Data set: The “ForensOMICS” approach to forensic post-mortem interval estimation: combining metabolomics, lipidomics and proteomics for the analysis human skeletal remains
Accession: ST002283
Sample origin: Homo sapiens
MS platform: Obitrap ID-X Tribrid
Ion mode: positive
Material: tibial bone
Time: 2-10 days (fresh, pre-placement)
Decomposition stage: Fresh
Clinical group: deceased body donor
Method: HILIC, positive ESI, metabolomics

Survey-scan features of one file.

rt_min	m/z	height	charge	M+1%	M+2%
3.50	247.1070	8.7e4	-	-	-
3.50	121.0392	5.4e4	-	-	-
3.50	171.0759	4.8e4	-	-	-
3.51	748.5350	2.5e5	-	-	-
3.51	227.1020	2.3e5	-	-	-
3.51	102.0546	2.1e5	-	-	-
3.51	668.4803	2.0e5	-	-	-
3.51	799.5552	1.8e5	-	-	-
3.51	282.1440	1.6e5	-	-	-
3.51	213.1228	1.4e5	-	-	-
3.51	321.1525	1.1e5	-	-	-
3.51	360.1872	1.1e5	-	-	-
3.51	622.1030	9.3e4	-	-	-
3.51	229.0983	8.9e4	-	-	-
3.51	902.1247	8.1e4	-	-	-
3.51	643.9059	8.1e4	-	-	-
3.51	599.8799	8.1e4	-	-	-
3.51	577.3655	7.9e4	2	60	-
3.51	865.5935	7.6e4	-	-	-
3.51	572.9319	7.6e4	-	-	-
3.51	303.0733	7.5e4	-	-	-
3.51	347.1920	7.4e4	-	-	-
3.51	452.3939	7.4e4	-	-	-
3.51	199.1071	7.0e4	-	-	-
3.51	453.3428	6.9e4	-	-	-
3.51	554.8314	6.3e4	-	-	-
3.51	254.1492	6.0e4	-	-	-
3.51	128.0702	5.7e4	-	-	-
3.51	373.2079	5.6e4	-	-	-
3.51	641.5377	5.1e4	-	-	-
3.51	760.4607	5.1e4	-	-	-
3.51	600.4664	5.0e4	-	-	-
3.51	246.9766	4.9e4	-	-	-
3.52	528.3126	5.4e4	-	-	-
3.52	129.0654	5.2e4	-	-	-
3.54	563.0671	1.7e5	-	-	-
3.54	116.1178	1.6e5	-	-	-
3.54	173.4610	7.9e4	-	-	-
3.54	276.1699	7.2e4	-	-	-
3.54	646.9687	5.0e4	-	-	-
3.54	596.3760	5.0e4	-	-	-
3.55	857.5964	1.4e5	-	-	-
3.55	652.4098	1.2e5	1	30	-
3.55	599.3783	9.6e4	-	-	-
3.55	949.7201	8.4e4	-	-	-
3.55	665.9191	8.1e4	-	-	-
3.55	314.1702	7.2e4	-	-	-
3.55	111.0913	7.2e4	-	-	-
3.55	656.5292	6.9e4	-	-	-
3.55	568.4768	6.0e4	-	-	-
3.55	880.6129	5.8e4	-	-	-
3.55	445.2876	5.1e4	-	-	-
3.55	278.1125	5.1e4	-	-	-
3.55	113.1069	4.9e4	-	-	-
3.55	945.6497	4.8e4	-	-	-
3.56	489.3134	7.3e4	-	-	-
3.56	383.2651	6.2e4	-	-	-
3.57	215.1384	1.5e5	-	-	-
3.57	295.1368	1.4e5	1	18	-
3.57	179.9696	6.3e4	-	-	-
3.57	273.1550	6.3e4	-	-	-
3.58	256.1284	1.8e5	1	16	-
3.59	138.0909	2.4e5	1	12	-
3.59	116.1066	1.8e5	-	-	-
3.60	533.3393	7.7e4	-	-	-
3.60	166.1334	7.6e4	-	-	-
3.60	123.0913	5.4e4	-	-	-
3.61	326.3773	2.5e5	1	29	-
3.61	215.1020	1.0e5	-	-	-
3.61	173.4598	9.7e4	-	-	-
3.61	687.9320	9.1e4	-	-	-
3.61	731.4569	8.8e4	-	-	-
3.61	187.0571	7.9e4	-	-	-
3.61	651.1193	7.3e4	3	137	-
3.61	423.2746	6.7e4	-	-	-
3.61	398.2030	5.7e4	-	-	-
3.61	305.3025	5.7e4	-	-	-
3.61	130.1619	5.6e4	-	-	-
3.61	395.1532	5.2e4	-	-	-
3.61	555.8540	5.0e4	-	-	-
3.61	519.0412	4.8e4	-	-	-
3.62	229.1176	7.4e4	-	-	-
3.62	205.9615	6.6e4	-	-	-
3.64	237.0839	1.1e5	-	-	-
3.65	251.0995	1.2e5	-	-	-
3.65	524.3706	9.3e4	1	35	-
3.65	281.1236	7.9e4	-	-	-
3.65	223.1050	4.7e4	-	-	-
3.66	349.1827	1.9e5	1	17	-
3.66	437.2350	1.8e5	1	25	-
3.66	321.1524	1.7e5	1	16	-
3.66	261.1301	1.5e5	-	-	-
3.66	217.1042	1.1e5	-	-	-
3.66	226.0680	9.4e4	-	-	-
3.66	237.9988	9.3e4	-	-	-
3.66	299.1705	7.9e4	-	-	-
3.66	453.2092	7.7e4	-	-	-
3.66	365.1570	7.2e4	-	-	-
3.66	497.2349	7.0e4	-	-	-
3.66	620.4086	6.2e4	2	62	-
